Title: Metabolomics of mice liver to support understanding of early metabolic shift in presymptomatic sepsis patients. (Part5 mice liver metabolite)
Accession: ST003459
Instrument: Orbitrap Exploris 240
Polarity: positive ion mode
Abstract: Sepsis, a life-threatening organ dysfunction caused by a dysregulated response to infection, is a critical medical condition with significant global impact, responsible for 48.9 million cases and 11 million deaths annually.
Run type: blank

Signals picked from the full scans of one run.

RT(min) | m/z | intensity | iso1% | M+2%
5.40 | 248.900 | 5.0e4 | - | -
5.40 | 185.092 | 3.6e4 | - | -
5.40 | 186.076 | 3.6e4 | - | -
5.40 | 460.780 | 2.8e4 | - | -
5.40 | 139.075 | 2.0e4 | - | -
5.40 | 76.076 | 1.8e4 | - | -
5.40 | 365.105 | 1.8e4 | - | -
5.40 | 163.096 | 1.7e4 | - | -
5.42 | 132.138 | 4.8e4 | - | -
5.42 | 247.115 | 3.8e4 | - | -
5.42 | 113.071 | 3.4e4 | - | -
5.42 | 115.095 | 2.4e4 | - | -
5.42 | 532.710 | 1.8e4 | - | -
5.42 | 376.820 | 1.8e4 | - | -
5.42 | 177.993 | 1.7e4 | - | -
5.43 | 268.104 | 3.8e5 | 10 | -
5.43 | 431.778 | 3.0e4 | - | -
5.43 | 158.081 | 2.4e4 | - | -
5.43 | 98.079 | 1.8e4 | - | -
5.43 | 332.860 | 1.7e4 | - | -
5.44 | 236.072 | 4.3e4 | - | -
5.44 | 138.128 | 3.6e4 | - | -
5.44 | 144.102 | 3.1e4 | - | -
5.44 | 90.977 | 2.2e4 | - | -
5.44 | 125.107 | 2.0e4 | - | -
5.44 | 236.907 | 1.9e4 | - | -
5.44 | 87.080 | 1.9e4 | - | -
5.45 | 170.129 | 2.3e4 | - | -
5.45 | 183.113 | 2.2e4 | - | -
5.45 | 168.920 | 2.2e4 | - | -
5.45 | 328.321 | 1.8e4 | - | -
5.46 | 168.102 | 2.5e4 | - | -
5.47 | 122.974 | 3.9e4 | - | -
5.47 | 378.813 | 3.1e4 | - | -
5.47 | 187.144 | 1.9e4 | - | -
5.49 | 252.109 | 3.3e5 | 15 | -
5.49 | 239.149 | 2.4e5 | - | -
5.49 | 256.176 | 1.5e5 | - | -
5.49 | 136.062 | 1.0e5 | - | -
5.49 | 167.107 | 1.9e4 | - | -
